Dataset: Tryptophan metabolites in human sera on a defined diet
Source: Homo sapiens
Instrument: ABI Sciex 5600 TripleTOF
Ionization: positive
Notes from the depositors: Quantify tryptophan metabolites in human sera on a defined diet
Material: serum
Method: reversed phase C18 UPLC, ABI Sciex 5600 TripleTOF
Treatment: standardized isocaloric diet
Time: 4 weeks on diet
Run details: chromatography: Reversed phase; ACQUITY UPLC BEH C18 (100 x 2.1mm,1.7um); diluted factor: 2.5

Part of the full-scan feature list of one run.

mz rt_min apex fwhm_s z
406.794 17.40 1.0e2 23 -
211.191 17.40 9.8e1 18 -
199.189 17.40 9.0e1 51 -
258.127 17.40 8.2e1 18 -
362.335 17.40 7.3e1 14 -
223.193 17.40 6.7e1 32 -
54.036 17.44 1.2e2 28 -
409.291 17.44 6.5e1 14 -
57.056 17.44 5.8e1 87 -
401.387 17.48 3.5e2 16 1
247.268 17.48 2.6e2 11 -
365.309 17.48 2.1e2 9 -
447.434 17.48 1.8e2 14 -
373.257 17.48 1.3e2 14 -
404.832 17.48 1.2e2 25 -
311.181 17.48 1.2e2 16 -
187.079 17.48 1.0e2 92 -
421.338 17.48 9.8e1 32 -
277.246 17.48 8.9e1 18 -
457.403 17.48 6.2e1 11 -
495.386 17.52 2.2e2 16 -
407.390 17.52 1.0e2 34 -
449.415 17.56 3.5e2 18 1
336.365 17.56 3.1e2 18 -
467.424 17.56 2.7e2 9 -
394.341 17.56 1.1e2 21 -
351.222 17.56 5.8e1 14 -
181.141 17.56 5.2e1 23 -
55.009 17.60 2.3e2 16 -
353.840 17.60 1.5e2 25 -
384.794 17.60 1.4e2 25 -
125.103 17.60 9.2e1 64 -
251.154 17.60 7.9e1 18 -
372.313 17.60 7.7e1 16 -
135.129 17.60 5.6e1 18 -
489.413 17.63 2.0e2 21 -
496.397 17.63 1.7e2 28 -
416.829 17.63 1.5e2 25 -
445.418 17.63 1.3e2 32 -
408.400 17.63 9.9e1 18 -
485.378 17.63 7.2e1 11 -
251.226 17.63 7.1e1 18 -
372.361 17.67 1.5e2 32 -
381.395 17.67 6.9e1 16 -
349.222 17.71 3.5e2 16 -
384.791 17.71 3.0e2 23 2
405.377 17.71 2.4e2 90 2
487.418 17.71 2.1e2 14 -
257.276 17.71 2.0e2 11 -
367.344 17.71 1.9e2 34 -
364.333 17.71 1.8e2 14 -
425.331 17.71 1.8e2 18 -
420.367 17.71 1.8e2 23 -
329.304 17.71 1.7e2 23 -
354.339 17.71 1.7e2 18 -
406.297 17.71 1.6e2 30 -
363.338 17.71 1.6e2 11 -
421.809 17.71 1.3e2 48 -
451.349 17.71 1.2e2 30 -
433.381 17.71 9.7e1 30 -
151.125 17.71 9.5e1 32 -
359.356 17.71 8.8e1 28 -
111.126 17.71 7.0e1 30 -
357.190 17.71 6.6e1 23 -
407.799 17.75 2.2e2 92 -
438.340 17.75 1.2e2 25 -
450.348 17.75 1.1e2 34 -
393.878 17.75 9.7e1 34 -
406.885 17.75 9.4e1 28 -
417.828 17.75 7.9e1 18 -
185.092 17.75 7.1e1 14 -
263.265 17.79 3.2e2 21 -
378.868 17.79 2.9e2 23 -
228.220 17.79 2.9e2 14 -
126.972 17.79 2.6e2 11 -
342.813 17.79 2.5e2 18 -
211.130 17.79 2.2e2 9 -
138.141 17.79 2.0e2 7 -
220.202 17.79 2.0e2 11 -
416.326 17.79 1.9e2 23 -
369.343 17.79 1.8e2 46 -
240.221 17.79 1.2e2 11 -
268.133 17.79 9.3e1 18 -
145.135 17.79 9.1e1 16 -
253.243 17.79 9.0e1 11 -
109.094 17.79 7.9e1 18 -
179.160 17.79 7.6e1 39 -
326.417 17.79 7.3e1 16 -
265.132 17.79 6.6e1 25 -
379.362 17.83 2.1e2 25 -
394.309 17.83 1.4e2 14 -
391.377 17.83 1.4e2 18 -
408.797 17.83 1.1e2 55 -
396.372 17.83 1.1e2 53 2
158.168 17.83 5.3e1 28 -
97.961 17.83 5.0e1 32 -
265.281 17.86 3.6e2 14 -
261.176 17.86 3.5e2 46 -
301.176 17.86 1.7e2 12 -
402.312 17.86 1.4e2 21 -
266.286 17.86 1.2e2 14 -
376.362 17.86 1.2e2 32 -
404.366 17.86 1.1e2 18 -
403.825 17.86 1.1e2 18 -
297.273 17.86 9.4e1 14 -
343.218 17.86 6.7e1 16 -
280.193 17.86 6.5e1 28 -
249.210 17.86 4.4e1 18 -
255.225 17.90 8.0e1 18 -
491.427 17.94 2.9e2 16 -
447.434 17.94 1.6e2 69 -
451.427 17.94 1.3e2 11 -
475.431 17.94 1.3e2 16 -
437.284 17.94 1.3e2 21 -
431.402 17.94 1.1e2 18 -
443.393 17.94 9.2e1 21 -
403.405 17.94 7.8e1 14 -
251.152 17.94 7.3e1 28 -
287.270 17.98 3.2e2 11 -
391.381 17.98 1.8e2 18 -
235.194 17.98 1.3e2 37 -
361.210 17.98 1.0e2 16 -
234.116 17.98 7.9e1 41 -
388.301 17.98 5.5e1 25 -
171.097 17.98 4.7e1 23 -
185.095 18.02 3.1e2 9 -
283.205 18.02 2.2e2 18 -
226.203 18.02 1.7e2 44 -
221.176 18.02 1.6e2 14 -
229.168 18.02 1.5e2 23 -
329.310 18.02 1.4e2 21 -
242.311 18.02 1.4e2 18 -
135.129 18.02 1.2e2 9 -
327.114 18.02 1.1e2 28 -
123.091 18.02 9.9e1 21 -
193.142 18.02 9.9e1 67 -
253.169 18.02 9.5e1 18 -
102.099 18.02 7.9e1 25 -
147.105 18.02 7.3e1 23 -
121.112 18.02 7.0e1 11 -
163.091 18.02 5.7e1 14 -
401.813 18.06 1.4e2 16 -
277.247 18.06 1.1e2 46 -
353.240 18.06 8.4e1 9 -
489.415 18.09 1.9e2 16 -
435.419 18.09 8.7e1 18 -
468.419 18.09 8.0e1 21 -
326.417 18.09 7.5e1 55 -
177.144 18.13 1.6e2 9 -
261.158 18.13 1.0e2 18 -
52.009 18.13 4.7e1 41 -
85.947 18.13 4.0e1 16 -
115.103 18.13 3.8e1 34 -
391.376 18.17 3.7e2 12 -
400.813 18.17 3.6e2 55 -
381.296 18.17 3.2e2 28 2
305.188 18.17 3.2e2 18 -
352.834 18.17 3.1e2 44 -
315.291 18.17 3.0e2 37 2
405.334 18.17 2.6e2 14 -
300.176 18.17 2.6e2 14 -
256.291 18.17 2.4e2 25 -
308.282 18.17 2.4e2 30 2
430.426 18.17 2.3e2 25 -
239.263 18.17 2.1e2 25 -
363.819 18.17 1.9e2 9 -
339.382 18.17 1.9e2 14 -
373.309 18.17 1.8e2 28 -
482.095 18.17 1.7e2 18 -
327.238 18.17 1.6e2 7 -
398.387 18.17 1.6e2 16 -
429.310 18.17 1.5e2 11 -
213.133 18.17 1.5e2 12 -
301.182 18.17 1.2e2 16 -
309.242 18.17 1.2e2 9 -
368.383 18.17 1.1e2 32 -
385.328 18.17 1.0e2 16 -
365.843 18.17 9.1e1 32 -
341.310 18.17 7.5e1 12 -
359.355 18.17 4.5e1 18 -
363.321 18.21 1.7e2 32 -
383.835 18.21 1.5e2 60 -
153.105 18.21 7.3e1 106 -
339.222 18.25 1.6e2 21 -
378.795 18.25 1.3e2 46 -
349.325 18.25 1.3e2 32 -
436.395 18.25 1.2e2 16 -
300.183 18.25 9.3e1 16 -
368.420 18.25 9.0e1 18 -
351.343 18.25 8.6e1 14 -
491.422 18.25 5.5e1 18 -
221.137 18.25 4.8e1 18 -
320.304 18.29 3.2e2 14 -
345.333 18.29 1.9e2 41 -
401.314 18.29 1.9e2 60 -
401.810 18.29 1.6e2 14 -
379.289 18.32 1.9e2 18 -
442.354 18.32 1.2e2 34 -
384.339 18.36 1.5e2 41 -
482.429 18.36 1.4e2 23 -
402.811 18.36 7.8e1 25 -
357.189 18.36 7.7e1 14 -
411.312 18.36 7.3e1 21 -
465.400 18.40 2.1e2 41 -
270.309 18.40 1.7e2 14 -
301.174 18.40 8.0e1 25 -
469.420 18.40 5.8e1 25 -
324.362 18.44 2.8e2 21 -
185.171 18.44 1.7e2 9 -
358.348 18.44 1.6e2 23 -
54.035 18.44 1.4e2 25 -
199.190 18.44 1.3e2 9 -
165.143 18.44 1.3e2 9 -
151.126 18.44 9.9e1 30 -
125.106 18.44 8.6e1 14 -
301.274 18.44 6.5e1 37 -
123.127 18.44 5.6e1 23 -
88.119 18.44 4.4e1 28 -
197.099 18.44 4.2e1 18 -
325.250 18.48 3.6e2 7 -
211.191 18.48 2.5e2 14 -
193.178 18.48 2.3e2 9 -
283.292 18.48 2.3e2 18 -
197.174 18.48 2.2e2 7 -
225.210 18.48 2.2e2 11 -
303.260 18.48 2.2e2 11 -
111.126 18.48 1.8e2 7 -
179.160 18.48 1.8e2 9 -
349.223 18.48 1.6e2 18 -
157.137 18.48 1.4e2 9 -
247.267 18.48 1.4e2 7 -
207.194 18.48 1.4e2 21 -
125.143 18.48 1.2e2 9 -
338.209 18.48 1.1e2 53 -
169.138 18.48 1.0e2 14 -
236.263 18.48 9.8e1 21 -
406.389 18.48 9.5e1 18 -
371.274 18.48 9.1e1 16 -
359.338 18.48 7.7e1 23 -
284.326 18.48 6.8e1 32 -
393.294 18.48 6.0e1 21 -
197.209 18.48 4.3e1 16 -
406.801 18.52 6.5e1 37 -
155.120 18.52 6.1e1 32 -
97.072 18.52 3.8e1 16 -
421.814 18.55 8.6e1 34 -
297.276 18.55 7.6e1 25 -
241.278 18.59 7.3e1 25 -
239.154 18.59 3.5e1 16 -
457.407 18.63 1.5e2 30 -
367.378 18.67 2.6e2 48 -
341.309 18.67 7.1e1 53 -
123.092 18.67 5.9e1 23 -
475.430 18.67 5.1e1 23 -
495.463 18.71 3.6e2 14 -
261.175 18.71 2.8e2 28 -
395.433 18.71 2.0e2 32 -
473.404 18.71 1.8e2 14 -
381.395 18.71 1.4e2 18 -
445.422 18.71 1.4e2 14 -
413.370 18.71 1.4e2 11 -
341.345 18.71 1.3e2 18 -
435.324 18.71 1.2e2 16 -
336.365 18.71 1.1e2 16 -
282.310 18.71 9.3e1 39 -
325.309 18.71 6.9e1 23 -
327.241 18.71 6.9e1 21 -
293.204 18.71 5.8e1 25 -
350.833 18.71 5.2e1 16 -
436.392 18.75 1.6e2 46 -
313.181 18.75 1.3e2 48 -
393.254 18.75 1.1e2 21 -
315.210 18.75 9.9e1 39 -
407.388 18.75 6.8e1 11 -
125.117 18.75 5.7e1 14 -
393.339 18.78 2.8e2 69 -
368.378 18.78 1.4e2 21 -
367.342 18.78 1.3e2 34 -
251.225 18.78 1.3e2 11 -
261.158 18.78 1.1e2 16 -
491.441 18.78 7.8e1 18 -
282.282 18.78 6.0e1 14 -
251.151 18.78 5.3e1 34 -
357.188 18.78 4.5e1 21 -
409.800 18.82 2.9e2 18 -
415.822 18.82 9.6e1 34 -
241.277 18.82 8.4e1 18 -
406.889 18.82 6.2e1 18 -
118.133 18.82 3.4e1 23 -
373.316 18.86 1.1e2 34 -
377.421 18.86 7.5e1 21 -
309.240 18.86 6.5e1 41 -
359.358 18.86 6.0e1 18 -
148.100 18.86 5.6e1 14 -
277.245 18.90 9.0e1 23 -
427.294 18.90 7.4e1 30 -
395.375 18.94 1.5e2 51 -
443.387 18.94 1.2e2 30 -
381.320 18.94 9.7e1 32 -
283.294 18.94 7.1e1 32 -
391.824 18.98 2.3e2 25 -
350.334 18.98 2.0e2 30 -
415.322 18.98 1.9e2 48 -
431.437 18.98 1.6e2 44 -
313.310 18.98 1.1e2 14 -
303.251 18.98 1.1e2 25 -
368.348 18.98 7.8e1 21 -
165.106 18.98 6.8e1 51 -
416.836 18.98 6.4e1 28 -
380.368 18.98 5.9e1 28 -
105.963 18.98 5.0e1 37 -
423.821 19.01 3.6e2 11 2
425.329 19.01 3.5e2 16 -
404.834 19.01 3.4e2 16 2
195.122 19.01 3.0e2 28 -
402.816 19.01 2.8e2 9 -
401.811 19.01 2.5e2 16 2
425.836 19.01 2.4e2 25 2
350.836 19.01 2.3e2 21 -
349.224 19.01 2.3e2 18 -
489.412 19.01 2.2e2 11 -
378.317 19.01 2.2e2 16 -
397.803 19.01 2.2e2 18 2
199.114 19.01 2.2e2 11 -
268.133 19.01 2.2e2 14 -
422.307 19.01 2.1e2 28 2
339.222 19.01 2.1e2 14 -
378.871 19.01 2.0e2 14 -
167.051 19.01 2.0e2 14 -
436.829 19.01 2.0e2 11 1
420.367 19.01 1.9e2 14 -
385.799 19.01 1.9e2 21 -
236.192 19.01 1.8e2 87 -
250.205 19.01 1.8e2 16 -
450.350 19.01 1.7e2 14 -
342.317 19.01 1.7e2 14 -
327.114 19.01 1.6e2 16 -
383.370 19.01 1.6e2 11 -
391.882 19.01 1.5e2 39 -
356.835 19.01 1.5e2 21 -
388.300 19.01 1.5e2 18 -
244.217 19.01 1.5e2 16 -
345.252 19.01 1.4e2 7 -
392.827 19.01 1.4e2 11 -
355.331 19.01 1.4e2 25 -
350.292 19.01 1.4e2 9 -
280.295 19.01 1.4e2 48 -
171.117 19.01 1.3e2 60 -
125.997 19.01 1.2e2 32 -
386.805 19.01 1.2e2 7 -
275.195 19.01 1.1e2 30 -
271.184 19.01 1.0e2 14 -
419.804 19.01 9.7e1 32 -
363.225 19.01 9.7e1 32 -
406.389 19.01 9.6e1 18 -
372.791 19.01 9.2e1 21 -
477.366 19.01 8.9e1 21 -
349.323 19.01 7.6e1 18 -
340.388 19.01 7.5e1 25 -
306.194 19.01 7.4e1 18 -
181.104 19.01 6.8e1 9 -
135.128 19.01 5.9e1 21 -
151.126 19.01 5.8e1 18 -
241.131 19.01 5.3e1 16 -
424.827 19.05 3.7e2 16 -
209.172 19.05 1.8e2 16 -
251.215 19.05 1.4e2 18 -
420.808 19.05 1.3e2 32 2
343.234 19.05 1.1e2 14 -
193.178 19.05 9.4e1 25 -
366.350 19.05 9.1e1 23 -
311.181 19.05 7.6e1 39 -
140.000 19.05 6.9e1 32 -
169.102 19.05 5.8e1 32 -
370.356 19.05 5.5e1 30 -
429.293 19.05 4.8e1 23 -
445.418 19.09 2.5e2 11 -
409.360 19.09 2.4e2 14 -
299.329 19.09 1.2e2 30 -
261.161 19.09 1.2e2 16 -
175.165 19.09 6.9e1 23 -
241.279 19.09 6.6e1 21 -
149.073 19.09 4.7e1 23 -
123.107 19.13 1.4e2 21 -
242.144 19.13 6.3e1 25 -
329.268 19.13 5.8e1 16 -
253.206 19.13 5.6e1 14 -
178.141 19.17 4.6e1 34 -
263.266 19.21 8.3e1 14 -
271.296 19.21 6.4e1 18 -
123.091 19.21 5.5e1 18 -
91.020 19.21 4.8e1 28 -
97.999 19.21 3.9e1 16 -
151.090 19.21 2.8e1 16 -
261.157 19.24 2.0e2 12 -
313.179 19.24 1.3e2 23 -
221.138 19.24 7.3e1 39 -
203.072 19.24 7.3e1 23 -
197.173 19.24 5.2e1 23 -
233.136 19.24 4.3e1 9 -
